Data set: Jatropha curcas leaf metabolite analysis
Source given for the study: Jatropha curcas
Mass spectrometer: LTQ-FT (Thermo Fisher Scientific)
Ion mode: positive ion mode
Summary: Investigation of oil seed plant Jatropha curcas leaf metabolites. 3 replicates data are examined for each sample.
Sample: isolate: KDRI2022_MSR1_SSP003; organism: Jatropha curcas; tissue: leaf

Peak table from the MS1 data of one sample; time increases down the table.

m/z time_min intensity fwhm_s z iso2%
235.181 7.70 5.8e4 6 - -
309.999 7.80 2.4e4 6 - -
235.181 7.88 5.0e4 6 1 -
308.002 7.93 2.9e4 6 - -
309.998 7.96 2.8e4 8 - -
309.999 8.14 2.4e4 6 1 -
235.181 8.47 4.3e4 6 - -
235.181 8.61 5.0e4 7 1 -
309.998 8.61 2.7e4 16 1 -
380.032 8.72 2.8e4 43 - -
235.181 8.89 5.0e4 17 - -
376.038 8.94 8.4e4 10 - -
309.998 9.03 2.9e4 22 1 -
376.038 9.22 9.2e4 13 - -
235.181 9.30 6.1e4 117 1 -
407.043 9.30 4.7e4 5 - -
309.998 9.30 4.2e4 16 1 26
376.038 9.32 1.1e5 30 1 -
615.036 9.32 7.6e4 6 - -
309.998 9.72 3.7e4 28 - -
380.032 9.72 3.1e4 38 1 -
380.032 10.00 3.1e4 35 1 10
376.038 10.03 1.0e5 25 1 -
235.181 10.16 4.9e4 6 - -
309.998 10.24 3.0e4 11 1 -
376.038 10.43 1.0e5 34 - -
235.181 10.51 5.2e4 6 - -
376.038 10.98 1.1e5 21 1 -
380.032 10.98 3.3e4 33 - -
309.998 10.98 3.2e4 34 - -
309.998 11.17 2.9e4 5 1 -
235.181 11.22 4.9e4 7 - -
235.181 11.33 5.5e4 36 - -
376.038 11.38 9.1e4 19 - -
235.181 11.38 5.4e4 6 1 -
380.032 11.38 2.7e4 27 - -
376.038 11.54 8.6e4 15 - -
235.181 11.54 5.1e4 18 1 -
376.038 11.79 8.5e4 11 1 -
376.038 11.92 1.1e5 18 1 -
235.181 11.95 6.2e4 27 1 -
309.998 11.95 3.5e4 16 - -
380.032 11.95 3.4e4 16 1 8
235.181 12.32 4.9e4 6 - -
309.998 12.43 3.5e4 46 1 -
380.032 12.43 2.9e4 14 1 -
376.038 12.51 1.0e5 24 - -
380.032 12.59 3.7e4 17 1 -
235.181 12.67 6.7e4 102 1 -
376.038 12.93 1.1e5 13 1 -
380.032 12.93 3.4e4 26 - -
376.038 13.22 1.1e5 19 - -
309.998 13.25 3.2e4 23 - -
380.032 13.36 2.6e4 12 - -
376.038 13.50 1.0e5 22 - -
380.032 13.53 2.9e4 8 1 -
309.998 13.56 3.1e4 20 - -
235.181 13.75 6.0e4 7 - -
309.998 13.78 3.4e4 22 - -
376.038 13.92 1.2e5 33 - -
235.181 13.92 6.2e4 45 1 -
235.181 14.21 5.6e4 7 - -
376.038 14.27 1.2e5 17 - -
380.032 14.32 3.5e4 13 - -
235.181 14.46 5.0e4 7 1 -
376.038 14.52 1.2e5 7 - -
380.032 14.52 3.8e4 22 1 11
309.998 14.52 3.4e4 15 - -
376.029 14.55 3.0e4 533 - -
376.040 14.60 1.0e5 7 - -
369.116 14.64 4.5e4 9 - -
364.161 14.64 4.3e4 7 1 -
235.181 14.69 6.2e4 7 - -
309.998 14.69 3.5e4 20 - -
377.042 14.69 2.3e4 10 - -
376.039 14.83 1.2e5 7 1 -
235.181 14.91 5.8e4 7 1 -
309.998 15.05 3.4e4 23 - -
376.038 15.11 1.3e5 22 1 -
380.032 15.11 3.9e4 38 1 11
235.181 15.13 7.1e4 54 - -
376.038 15.44 1.2e5 24 1 -
235.180 15.47 6.1e4 17 1 -
309.998 15.53 2.7e4 7 - -
309.998 15.69 3.4e4 13 1 -
380.032 15.81 3.8e4 12 - -
309.998 15.84 3.4e4 37 - -
376.038 16.11 1.2e5 7 - -
308.001 16.22 3.9e4 10 - -
380.032 16.22 3.6e4 30 - -
235.181 16.25 6.5e4 7 - -
235.181 16.36 5.9e4 7 - -
376.038 16.61 1.4e5 38 - -
380.032 16.64 4.3e4 17 - -
309.998 16.64 3.9e4 33 1 -
376.029 16.64 3.3e4 182 - -
377.042 16.75 3.0e4 65 - -
377.042 16.92 2.5e4 10 - -
235.181 16.98 6.5e4 7 - -
380.032 17.03 3.6e4 10 - -
376.038 17.25 1.3e5 35 - -
235.181 17.25 6.3e4 6 - -
380.032 17.65 3.7e4 14 - -
377.042 17.65 2.8e4 42 - -
235.181 17.81 6.6e4 10 - -
376.038 17.86 1.4e5 10 - -
380.032 17.86 3.8e4 7 1 10
309.998 17.86 3.7e4 13 1 -
309.998 18.03 3.9e4 45 1 -
309.998 18.19 4.0e4 20 - -
376.038 18.21 1.5e5 26 1 -
235.181 18.21 8.7e4 153 1 -
376.038 18.48 1.6e5 18 - -
379.039 18.51 2.3e4 32 - -
376.038 18.86 1.5e5 25 1 -
377.042 18.95 2.7e4 9 - -
235.181 19.07 6.3e4 11 - -
308.001 19.19 3.9e4 7 - -
376.038 19.22 1.3e5 20 1 -
309.999 19.46 3.4e4 7 1 -
376.038 19.61 1.4e5 18 1 -
380.032 19.61 3.7e4 18 - -
376.039 19.69 1.3e5 7 - -
235.181 19.78 7.6e4 7 - -
309.998 19.78 3.8e4 9 - -
309.998 19.93 4.0e4 7 1 -
380.032 19.96 4.8e4 30 - -
235.181 20.01 8.9e4 78 1 -
235.181 20.16 9.3e4 91 1 -
309.998 20.16 4.4e4 29 - -
376.038 20.27 1.5e5 26 1 -
380.032 20.27 4.6e4 14 - -
309.999 20.62 3.2e4 9 - -
308.001 20.65 4.3e4 7 - -
376.038 20.68 1.6e5 18 - -
380.032 20.68 4.5e4 31 1 -
377.042 20.80 3.2e4 40 - -
309.998 20.83 4.6e4 23 1 -
235.181 20.86 7.2e4 7 - -
377.042 21.06 2.6e4 16 - -
309.998 21.10 3.9e4 8 - -
235.181 21.21 7.0e4 10 - -
377.042 21.35 2.6e4 11 - -
453.139 21.38 5.6e4 9 1 -
380.032 21.59 4.2e4 18 1 -
376.038 21.61 1.4e5 9 1 -
235.181 21.65 8.1e4 16 1 -
309.999 21.68 3.0e4 7 1 -
376.038 21.79 1.3e5 14 - -
380.032 21.79 3.6e4 16 - -
621.143 21.91 3.9e4 16 1 -
599.161 21.91 3.3e4 18 1 -
579.150 21.94 1.3e5 12 1 6
377.042 22.08 2.7e4 16 - -
380.032 22.19 4.4e4 17 - -
377.042 22.36 3.1e4 17 - -
235.181 22.39 8.9e4 7 - -
309.998 22.39 4.2e4 8 - -
235.181 22.53 8.0e4 7 - -
377.042 22.53 2.7e4 23 - -
309.998 22.67 4.3e4 30 - -
449.108 23.03 3.1e4 20 - -
235.181 23.14 9.2e4 7 1 -
380.032 23.14 4.5e4 7 1 13
235.181 23.20 9.8e4 107 1 -
377.042 23.20 3.3e4 26 - -
379.039 23.20 2.3e4 19 - -
579.150 23.23 1.5e5 11 1 6
579.127 23.23 2.4e4 11 1 -
235.181 23.35 7.9e4 7 - -
349.090 23.35 3.6e4 9 1 -
344.134 23.35 3.5e4 10 1 -
235.181 23.49 7.5e4 7 - -
308.001 23.57 5.3e4 71 1 -
867.198 23.75 2.4e4 14 1 11
867.215 23.79 8.8e4 12 1 12
889.197 23.79 2.5e4 12 1 -
309.998 23.83 4.3e4 21 1 -
235.181 23.92 7.6e4 6 - -
583.166 23.99 5.5e5 22 - -
583.143 23.99 7.7e4 22 - -
605.124 23.99 5.7e4 22 1 -
467.119 23.99 4.1e4 17 - -
565.156 23.99 3.5e4 24 1 -
352.087 23.99 2.9e4 22 2 -
667.119 23.99 2.3e4 24 1 -
583.157 24.02 6.1e4 24 - -
291.583 24.02 3.0e4 24 - -
1187.307 24.02 2.5e4 17 1 23
605.139 24.05 3.5e4 24 1 13
605.148 24.09 3.1e5 22 1 1
376.038 24.09 1.9e5 81 - -
584.169 24.09 1.3e5 22 1 -
235.181 24.09 1.1e5 37 - -
379.039 24.09 2.4e4 12 - -
376.038 24.19 1.6e5 15 - -
291.086 24.19 1.1e5 12 1 -
291.080 24.19 2.8e4 12 1 -
309.999 24.43 3.4e4 7 - -
235.181 24.46 9.1e4 45 - -
